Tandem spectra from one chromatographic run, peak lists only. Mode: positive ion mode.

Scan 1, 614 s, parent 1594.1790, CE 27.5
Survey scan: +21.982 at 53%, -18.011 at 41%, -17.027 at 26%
184.074 (999); 623.509 (34); 146.982 (33)

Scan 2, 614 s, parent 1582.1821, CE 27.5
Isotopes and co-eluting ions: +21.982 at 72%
184.074 (999); 623.507 (71); 146.982 (56); 185.078 (34); 125.000 (32)

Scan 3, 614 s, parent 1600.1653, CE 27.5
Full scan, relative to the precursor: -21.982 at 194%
623.503 (999); 757.515 (966); 184.073 (498); 146.982 (452); 633.523 (427); 731.501 (379); 747.500 (361); 732.507 (257); 649.518 (168); 607.511 (157); 198.089 (123); 146.993 (110); 176.075 (107); 280.810 (105); 147.161 (83); 111.515 (65)

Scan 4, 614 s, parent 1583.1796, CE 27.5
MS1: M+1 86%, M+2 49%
184.074 (999); 623.506 (89); 146.982 (80); 185.077 (52); 806.564 (46); 624.508 (43); 747.495 (38); 731.502 (34); 611.508 (31)

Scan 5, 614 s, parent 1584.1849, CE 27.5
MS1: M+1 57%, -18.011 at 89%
184.074 (999); 623.503 (212); 146.982 (146); 185.077 (109); 757.518 (88); 731.499 (87); 633.526 (67); 624.510 (52); 747.512 (47); 611.502 (44); 1458.047 (41); 350.724 (39); 608.257 (34); 370.007 (32); 463.321 (32)

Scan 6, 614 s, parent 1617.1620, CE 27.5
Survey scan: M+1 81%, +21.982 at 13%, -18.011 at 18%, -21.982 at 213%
623.501 (999); 146.982 (771); 649.517 (679); 624.507 (559); 747.491 (525); 184.074 (400); 650.526 (357); 806.573 (277); 833.587 (228); 832.589 (221); 807.575 (203); 773.516 (181); 748.504 (169); 774.512 (165); 888.699 (159); 627.543 (158); 1296.682 (146); 323.556 (103)

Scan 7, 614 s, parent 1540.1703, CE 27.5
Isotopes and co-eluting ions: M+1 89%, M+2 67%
184.074 (999); 146.982 (39); 198.090 (37); 125.000 (34); 419.826 (30)

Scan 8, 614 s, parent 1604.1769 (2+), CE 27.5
623.503 (999); 806.570 (630); 747.499 (609); 649.518 (591); 832.586 (455); 773.511 (451); 794.592 (432); 807.574 (412); 735.497 (369); 624.509 (341); 611.507 (235); 748.505 (212); 650.521 (150); 731.499 (145); 758.518 (139); 589.530 (119); 363.473 (104); 264.338 (92)

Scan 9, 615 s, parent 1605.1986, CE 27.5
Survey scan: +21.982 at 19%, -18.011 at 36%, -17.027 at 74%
184.074 (999); 146.982 (184); 623.500 (153); 650.527 (94); 185.078 (86); 649.520 (79); 624.508 (72); 747.499 (62); 198.090 (52); 832.587 (50); 1440.925 (42); 1076.386 (40); 292.153 (39); 774.526 (38)

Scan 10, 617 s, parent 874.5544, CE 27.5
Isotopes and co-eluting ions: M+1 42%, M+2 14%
623.503 (999); 146.982 (507); 86.097 (314); 747.496 (279); 806.570 (181); 601.522 (114); 91.951 (95); 313.273 (60); 491.255 (46)

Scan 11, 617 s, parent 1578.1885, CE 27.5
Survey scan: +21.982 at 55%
184.074 (999); 623.501 (86); 146.982 (66); 624.509 (50); 185.077 (49); 611.504 (40); 747.502 (38)

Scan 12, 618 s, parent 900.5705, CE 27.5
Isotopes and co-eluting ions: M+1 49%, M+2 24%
649.518 (999); 146.982 (666); 86.097 (350); 773.515 (303); 832.581 (176); 627.534 (127); 91.955 (96); 91.949 (85); 581.560 (54); 796.852 (49); 132.978 (48); 600.436 (45); 221.838 (44); 118.011 (40)

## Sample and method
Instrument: Thermo Q Exactive Orbitrap
Run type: pooled QC
Run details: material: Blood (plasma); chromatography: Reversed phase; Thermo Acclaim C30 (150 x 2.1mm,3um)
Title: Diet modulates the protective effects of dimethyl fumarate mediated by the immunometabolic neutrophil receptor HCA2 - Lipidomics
